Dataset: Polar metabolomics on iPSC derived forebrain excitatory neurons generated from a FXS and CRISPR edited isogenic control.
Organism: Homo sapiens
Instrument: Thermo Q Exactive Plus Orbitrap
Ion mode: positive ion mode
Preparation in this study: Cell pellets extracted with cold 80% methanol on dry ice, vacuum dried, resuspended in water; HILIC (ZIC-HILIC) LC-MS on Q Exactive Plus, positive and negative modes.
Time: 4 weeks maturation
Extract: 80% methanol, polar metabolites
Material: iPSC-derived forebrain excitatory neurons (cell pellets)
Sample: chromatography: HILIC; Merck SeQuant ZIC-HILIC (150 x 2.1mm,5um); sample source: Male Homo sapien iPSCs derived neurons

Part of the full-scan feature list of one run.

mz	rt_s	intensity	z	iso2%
94.066	499	5.3e4	-	-
124.076	499	5.2e4	-	-
141.139	499	4.0e4	-	-
156.102	499	3.5e4	-	-
192.044	499	3.2e4	-	-
445.165	501	2.9e5	1	-
203.223	501	1.3e5	-	-
130.043	501	8.5e4	-	-
405.199	501	7.4e4	-	-
115.964	501	4.9e4	-	-
148.043	501	4.3e4	-	-
172.169	501	4.1e4	-	-
118.074	501	2.9e4	-	-
151.048	502	3.6e5	-	-
152.032	502	2.2e5	-	-
226.049	502	8.8e4	-	-
315.115	502	5.8e4	-	-
129.055	502	5.4e4	-	-
367.164	502	3.8e4	-	-
338.037	502	3.5e4	-	-
332.561	504	2.3e5	2	-
686.098	504	1.7e5	-	-
154.087	504	1.6e5	-	-
402.128	504	1.1e5	-	-
118.082	504	9.2e4	-	-
331.092	504	7.2e4	-	-
213.022	504	6.9e4	-	-
542.068	504	6.9e4	-	-
708.079	504	6.7e4	-	-
359.091	504	5.3e4	-	-
212.086	504	5.2e4	-	-
112.040	504	5.1e4	-	-
151.087	504	4.5e4	-	-
183.078	504	3.4e4	-	-
144.982	505	3.7e5	-	-
148.073	505	2.1e5	-	-
169.986	505	1.6e5	-	-
210.072	505	1.3e5	-	-
209.038	505	8.4e4	-	-
98.097	505	7.6e4	-	-
185.032	505	5.8e4	-	-
73.790	505	4.9e4	-	-
105.104	505	4.5e4	-	-
202.108	505	4.2e4	-	-
204.066	505	3.7e4	-	-
74.061	507	3.9e5	-	-
130.045	507	1.9e5	-	-
189.123	507	1.6e5	-	-
147.082	507	1.6e5	-	-
130.055	507	1.5e5	-	-
147.072	507	1.5e5	-	-
89.108	507	1.1e5	-	-
337.096	507	7.8e4	-	-
272.171	507	6.8e4	-	-
533.157	507	5.5e4	-	-
75.056	507	4.7e4	-	-
288.192	507	3.0e4	-	-
120.056	508	1.5e5	-	-
124.041	508	1.3e5	-	-
137.065	508	1.3e5	-	-
130.046	508	1.0e5	-	-
210.134	508	7.3e4	-	-
85.029	508	6.7e4	-	-
136.076	508	6.3e4	-	-
104.104	508	5.6e4	-	-
185.128	508	4.5e4	-	-
140.021	508	4.2e4	-	-
112.059	508	3.9e4	-	-
582.272	508	3.7e4	-	-
192.102	508	3.5e4	-	-
164.070	508	3.3e4	-	-
147.019	508	3.0e4	-	-
146.980	509	1.8e5	-	-
87.056	509	1.4e5	-	-
155.043	509	6.7e4	-	-
166.064	509	6.0e4	-	-
209.033	509	5.4e4	-	-
182.092	509	4.9e4	-	-
230.150	509	4.6e4	-	-
166.134	509	3.5e4	-	-
163.075	509	3.5e4	-	-
178.035	509	3.2e4	-	-
381.079	511	2.5e5	1	-
177.025	511	1.6e5	-	-
261.144	511	5.5e4	-	-
325.113	511	4.6e4	-	-
175.144	511	4.4e4	-	-
97.029	511	4.2e4	-	-
164.092	511	4.2e4	-	-
150.103	511	4.2e4	-	-
111.069	511	4.0e4	-	-
116.034	511	4.0e4	-	-
212.033	511	3.3e4	-	-
85.051	511	2.8e4	-	-
123.067	511	2.6e4	-	-
142.134	512	1.3e5	-	-
284.197	512	7.3e4	-	-
142.061	512	4.2e4	-	-
272.185	512	3.1e4	-	-
168.149	512	2.9e4	-	-
175.086	512	2.4e4	-	-
84.056	512	2.4e4	-	-
360.150	514	1.1e5	-	-
388.181	514	5.7e4	-	-
214.082	514	4.7e4	-	-
186.944	514	4.4e4	-	-
180.087	514	4.1e4	-	-
199.108	514	2.9e4	-	-
170.065	514	2.6e4	-	-
95.086	514	2.6e4	-	-
387.087	515	1.3e5	-	-
172.060	515	9.4e4	-	-
118.082	515	8.6e4	-	-
137.984	515	6.8e4	-	-
122.006	515	6.5e4	-	-
212.053	515	6.4e4	-	-
145.050	515	6.1e4	-	-
127.039	515	5.8e4	-	-
387.074	515	4.1e4	-	-
238.180	515	3.2e4	-	-
115.095	515	3.2e4	-	-
223.154	515	3.0e4	-	-
128.954	517	3.2e5	-	-
190.071	517	2.6e5	-	-
126.055	517	1.6e5	-	-
473.119	517	1.1e5	-	-
156.083	517	5.9e4	-	-
226.082	517	5.5e4	-	-
100.040	517	5.4e4	-	-
200.041	517	5.1e4	-	-
202.922	517	4.6e4	-	-
197.008	517	3.3e4	-	-
139.098	517	3.2e4	-	-
187.108	517	3.0e4	-	-
118.091	518	9.5e4	-	-
416.373	518	5.4e4	-	-
242.079	518	4.7e4	-	-
96.958	518	4.1e4	-	-
253.023	518	3.6e4	-	-
120.972	518	3.2e4	-	-
155.982	518	3.1e4	-	-
165.068	518	3.0e4	-	-
193.108	518	2.8e4	-	-
112.112	520	4.6e4	-	-
361.183	520	4.5e4	-	-
129.139	520	4.3e4	-	-
137.059	520	4.3e4	-	-
339.264	520	3.9e4	-	-
215.158	520	3.7e4	-	-
240.108	520	2.9e4	-	-
352.055	521	1.2e5	-	-
168.012	521	5.0e4	-	-
374.036	521	4.5e4	-	-
128.107	521	4.1e4	-	-
128.144	521	2.2e4	-	-
150.014	523	3.0e5	-	-
445.165	523	2.5e5	1	-
297.054	523	1.0e5	-	-
214.006	523	6.2e4	-	-
182.081	523	4.4e4	-	-
146.060	523	3.2e4	-	-
173.129	523	3.1e4	-	-
203.183	523	3.1e4	-	-
180.062	524	8.3e4	-	-
104.074	524	8.2e4	-	-
138.055	524	5.5e4	-	-
255.044	524	4.9e4	-	-
233.124	524	4.7e4	-	-
103.087	524	4.4e4	-	-
239.149	524	3.9e4	-	-
174.149	524	3.6e4	-	-
254.175	524	3.2e4	-	-
330.073	525	3.9e5	1	-
79.042	525	1.4e5	-	-
104.075	525	1.2e5	-	-
275.072	525	1.1e5	-	-
291.050	525	1.1e5	-	-
339.065	525	9.8e4	-	-
212.084	525	8.2e4	-	-
313.032	525	8.0e4	-	-
220.040	525	6.2e4	-	-
193.095	525	5.2e4	-	-
180.044	525	4.8e4	-	-
271.132	525	4.4e4	-	-
143.118	525	4.3e4	-	-
133.097	525	4.2e4	-	-
156.981	525	4.1e4	-	-
195.113	525	4.1e4	-	-
110.075	525	4.0e4	-	-
236.081	525	3.8e4	-	-
140.986	525	3.4e4	-	-
80.050	527	2.4e5	-	-
81.045	527	2.2e5	-	-
333.060	527	1.5e5	-	-
227.034	527	1.2e5	-	-
315.158	527	7.7e4	-	-
152.071	527	5.8e4	-	-
204.066	527	5.1e4	-	-
384.115	527	4.8e4	-	-
257.148	527	4.3e4	-	-
82.053	527	3.9e4	-	-
196.133	527	3.8e4	-	-
75.094	527	3.1e4	-	-
76.040	528	2.3e5	-	-
317.083	528	2.1e5	1	-
93.045	528	2.0e5	-	-
157.074	528	1.8e5	-	-
170.042	528	1.6e5	-	-
367.059	528	1.1e5	-	-
245.074	528	1.1e5	-	-
252.049	528	9.7e4	-	-
411.033	528	8.8e4	-	-
212.105	528	7.9e4	-	-
389.052	528	7.2e4	-	-
355.042	528	7.2e4	-	-
383.037	528	6.5e4	-	-
111.069	528	6.2e4	-	-
261.121	528	5.2e4	-	-
226.038	528	4.8e4	-	-
227.102	528	4.6e4	-	-
214.012	528	4.6e4	-	-
101.060	528	4.3e4	-	-
351.033	528	4.2e4	-	-
373.015	528	4.0e4	-	-
203.114	528	3.9e4	-	-
198.124	528	3.0e4	-	-
328.111	530	2.2e5	-	-
345.077	530	1.7e5	-	-
361.056	530	1.6e5	-	-
260.027	530	1.6e5	-	-
198.053	530	1.1e5	-	-
208.064	530	1.1e5	-	-
212.085	530	1.1e5	-	-
417.049	530	8.6e4	-	-
395.054	530	7.4e4	-	-
206.025	530	6.9e4	-	-
211.056	530	4.5e4	-	-
171.076	531	3.4e5	-	-
250.093	531	2.9e5	-	-
175.119	531	1.3e5	-	-
245.113	531	1.3e5	-	-
149.057	531	1.3e5	-	-
131.047	531	6.0e4	-	-
215.094	531	5.4e4	-	-
88.087	531	3.8e4	-	-
131.034	533	1.1e5	-	-
212.105	533	1.0e5	-	-
85.029	533	1.0e5	-	-
266.123	533	9.9e4	-	-
340.028	533	7.1e4	-	-
83.086	533	4.6e4	-	-
116.062	533	4.3e4	-	-
423.182	533	4.2e4	-	-
118.061	534	2.8e5	-	-
158.045	534	2.4e5	-	-
249.108	534	2.4e5	-	-
98.984	534	2.2e5	-	-
159.076	534	2.0e5	-	-
421.111	534	1.2e5	-	-
195.088	534	8.7e4	-	-
298.097	534	8.6e4	-	-
72.045	534	6.7e4	-	-
373.072	534	5.0e4	-	-
170.081	534	3.9e4	-	-
148.002	534	3.6e4	-	-
381.103	535	3.7e5	-	-
70.066	535	2.6e5	-	-
184.100	535	2.6e5	-	-
403.085	535	2.1e5	-	-
190.051	535	1.5e5	-	-
353.095	535	1.2e5	-	-
105.066	535	6.4e4	-	-
443.093	535	5.5e4	-	-
210.112	535	4.7e4	-	-
184.096	537	3.4e5	-	-
284.032	537	2.4e5	-	-
184.047	537	2.0e5	-	-
140.011	537	9.4e4	-	-
397.068	537	8.8e4	-	-
212.128	537	7.3e4	-	-
166.046	537	6.3e4	-	-
403.073	537	6.2e4	-	-
548.171	537	5.3e4	-	-
183.992	538	2.0e5	-	-
184.106	538	1.8e5	-	-
111.044	538	3.9e4	-	-
98.984	540	3.7e5	-	-
176.103	540	1.5e5	-	-
582.210	540	9.9e4	-	-
115.050	540	4.8e4	-	-
550.205	541	3.2e5	-	-
294.580	541	2.0e5	-	-
378.124	541	1.5e5	-	-
182.085	541	8.8e4	-	-
572.187	541	8.2e4	-	-
137.071	541	7.6e4	-	-
116.069	541	7.5e4	-	-
386.112	541	7.2e4	-	-
264.054	541	6.4e4	-	-
405.095	541	5.8e4	-	-
179.154	543	1.9e5	-	-
286.591	543	1.2e5	-	-
166.026	543	1.1e5	-	-
397.103	543	8.8e4	-	-
263.049	543	8.4e4	-	-
157.061	543	5.0e4	-	-
404.087	543	4.5e4	-	-
118.123	543	3.6e4	-	-
98.985	544	2.9e5	-	-
361.074	544	2.5e5	-	-
116.034	544	1.5e5	-	-
373.030	544	1.3e5	-	-
473.138	544	1.1e5	-	-
297.588	544	1.0e5	-	-
375.091	544	9.6e4	-	-
411.103	544	7.5e4	-	-
228.028	544	6.4e4	-	-
170.129	544	4.5e4	-	-
178.009	545	2.2e5	-	-
339.080	545	1.8e5	-	-
355.057	545	1.3e5	-	-
308.579	545	1.3e5	-	-
74.024	545	1.2e5	-	-
305.571	545	9.4e4	-	-
187.001	545	8.1e4	-	-
297.581	545	7.4e4	-	-
154.123	545	7.3e4	-	-
606.249	545	7.2e4	-	-
361.063	545	5.9e4	-	-
237.196	545	5.3e4	-	-
235.000	545	4.6e4	-	-
600.209	547	9.2e4	-	-
138.091	547	7.0e4	-	-
449.088	548	2.0e5	-	-
155.118	548	9.6e4	-	-
156.102	548	4.6e4	-	-
151.035	548	3.3e4	-	-
199.990	548	3.2e4	-	-
95.086	548	2.9e4	-	-
628.231	550	1.1e5	-	-
656.252	550	8.7e4	-	-
433.116	550	8.6e4	-	-
157.028	550	3.7e4	-	-
300.195	550	3.1e4	-	-
265.080	551	1.2e5	-	-
495.120	551	1.1e5	-	-
461.138	551	7.6e4	-	-
212.084	551	7.4e4	-	-
118.082	551	7.3e4	-	-
423.182	551	5.1e4	-	-
166.097	551	5.0e4	-	-
548.171	551	4.8e4	-	-
220.040	551	4.6e4	-	-
302.005	551	3.3e4	-	-
108.056	551	3.0e4	-	-
228.037	553	2.3e5	-	-
428.036	553	1.3e5	-	-
296.097	553	1.1e5	-	-
281.057	553	8.5e4	-	-
278.087	553	6.2e4	-	-
186.160	553	2.6e4	-	-
511.097	554	7.6e4	-	-
268.030	554	6.5e4	-	-
166.064	554	5.8e4	-	-
287.062	554	5.5e4	-	-
208.133	554	4.9e4	-	-
168.964	554	4.8e4	-	-
216.066	554	4.8e4	-	-
262.013	554	4.6e4	-	-
245.113	556	1.2e5	-	-
146.165	556	5.1e4	-	-
130.098	556	3.1e4	-	-
165.102	556	2.9e4	-	-
188.129	556	2.5e4	-	-
576.193	557	1.2e5	-	-
216.014	557	1.0e5	-	-
136.048	557	7.2e4	-	-
237.996	557	6.4e4	-	-
105.066	557	6.4e4	-	-
205.082	557	3.7e4	-	-
652.052	557	3.6e4	-	-
140.021	557	3.3e4	-	-
166.123	557	2.9e4	-	-
112.051	559	1.3e5	-	-
608.088	559	1.3e5	-	-
138.055	559	1.2e5	-	-
630.071	559	1.0e5	-	-
158.986	559	9.5e4	-	-
181.031	559	3.7e4	-	-
142.052	559	3.4e4	-	-
221.074	559	3.3e4	-	-
417.376	559	2.0e4	-	-
204.087	560	1.4e5	-	-
89.108	560	7.2e4	-	-
245.074	560	6.7e4	-	-
149.096	560	3.5e4	-	-
204.066	560	2.9e4	-	-
97.992	561	4.0e5	-	-
178.059	561	1.9e5	-	-
120.972	561	6.1e4	-	-
